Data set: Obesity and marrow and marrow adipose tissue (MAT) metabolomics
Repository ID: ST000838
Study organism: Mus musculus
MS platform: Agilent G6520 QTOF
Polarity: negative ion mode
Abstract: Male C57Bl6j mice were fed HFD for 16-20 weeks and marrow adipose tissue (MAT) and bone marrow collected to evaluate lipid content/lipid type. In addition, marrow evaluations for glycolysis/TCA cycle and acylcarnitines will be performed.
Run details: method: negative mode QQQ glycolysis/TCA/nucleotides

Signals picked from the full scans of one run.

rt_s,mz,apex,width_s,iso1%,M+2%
191,326.026,7.4e2,22,-,-
192,607.305,1.4e3,30,-,-
192,501.262,1.3e3,52,-,-
192,529.280,1.1e3,27,-,-
192,535.259,1.1e3,18,-,-
193,533.268,1.5e3,34,-,-
194,517.269,1.5e3,49,-,-
194,561.288,1.1e3,45,-,-
194,681.341,9.4e2,40,47,-
194,589.296,9.3e2,17,-,-
194,89.025,8.9e2,6,-,-
194,755.373,8.0e2,27,58,-
194,195.034,7.8e2,9,-,-
195,531.275,1.1e3,7,-,-
195,549.270,1.0e3,37,-,-
195,739.374,9.9e2,16,-,-
195,709.363,7.8e2,29,-,-
195,661.355,7.5e2,14,-,-
196,519.257,1.6e3,30,-,-
196,421.218,1.3e3,9,-,-
196,128.034,1.2e3,56,-,-
196,290.909,1.2e3,73,-,-
196,431.203,1.1e3,19,-,-
196,473.253,9.4e2,17,-,-
196,394.979,7.7e2,15,-,-
196,471.247,7.4e2,26,-,-
196,647.330,7.4e2,46,-,-
197,489.267,1.6e3,30,-,-
197,341.034,8.9e2,12,-,-
197,633.322,8.0e2,9,-,-
198,459.227,1.2e3,29,-,-
198,693.355,8.8e2,19,-,-
199,389.185,1.4e3,25,-,-
199,445.221,1.3e3,20,-,-
199,605.313,1.0e3,38,55,-
199,531.280,9.9e2,25,-,-
199,577.289,9.3e2,27,-,-
199,253.017,8.9e2,4,-,-
200,505.250,1.1e3,20,-,-
200,559.286,8.5e2,17,-,-
201,250.041,1.1e3,16,-,-
201,444.239,7.4e2,7,-,-
202,475.239,1.0e3,12,-,-
204,213.188,1.6e3,13,-,-
205,404.201,1.1e3,12,-,-
205,250.980,1.0e3,13,-,-
205,275.109,9.3e2,7,-,-
206,297.151,9.8e2,8,-,-
206,589.308,7.4e2,8,-,-
207,515.275,1.0e3,30,-,-
207,609.308,8.6e2,35,-,-
207,543.274,7.7e2,9,-,-
207,270.900,7.5e2,6,-,-
208,463.226,1.3e3,25,-,-
208,473.246,1.1e3,13,44,-
208,415.197,9.3e2,20,-,-
208,491.243,9.0e2,13,-,-
208,443.208,8.5e2,7,-,-
208,502.263,7.5e2,13,-,-
209,433.208,1.5e3,16,-,-
209,445.227,1.3e3,15,-,-
209,472.244,8.1e2,7,-,-
209,225.082,8.0e2,15,-,-
210,405.195,1.2e3,21,-,-
210,575.299,1.1e3,33,-,-
210,537.262,8.2e2,13,-,-
210,273.884,7.9e2,26,-,-
211,325.184,1.3e3,25,-,-
211,211.066,1.2e3,28,-,-
211,515.268,9.0e2,17,-,-
211,331.919,8.2e2,5,-,-
212,547.278,1.1e3,55,-,-
212,268.902,1.0e3,7,-,-
212,494.237,7.8e2,14,-,-
213,265.150,1.3e3,138,-,-
213,299.199,1.1e3,16,-,-
213,483.209,9.2e2,13,-,-
213,581.284,8.2e2,23,-,-
214,387.200,1.1e3,13,-,-
214,463.235,9.9e2,25,-,-
214,313.908,7.4e2,11,-,-
215,507.247,1.5e3,27,-,-
215,285.106,1.5e3,8,-,-
215,521.262,1.3e3,33,-,-
215,625.310,1.2e3,35,-,-
215,475.235,1.2e3,25,-,-
215,257.929,1.0e3,11,-,-
215,495.222,8.7e2,11,-,-
215,579.287,8.4e2,48,-,-
215,409.160,7.6e2,5,-,-
215,513.271,7.5e2,11,-,-
216,503.268,1.4e3,10,-,-
216,491.250,1.2e3,12,-,-
216,263.056,1.1e3,17,-,-
216,565.285,8.8e2,32,-,-
216,270.906,8.3e2,10,-,-
217,297.032,1.3e3,37,-,-
217,250.042,1.1e3,10,-,-
219,535.271,1.4e3,37,46,-
219,311.911,1.3e3,54,-,-
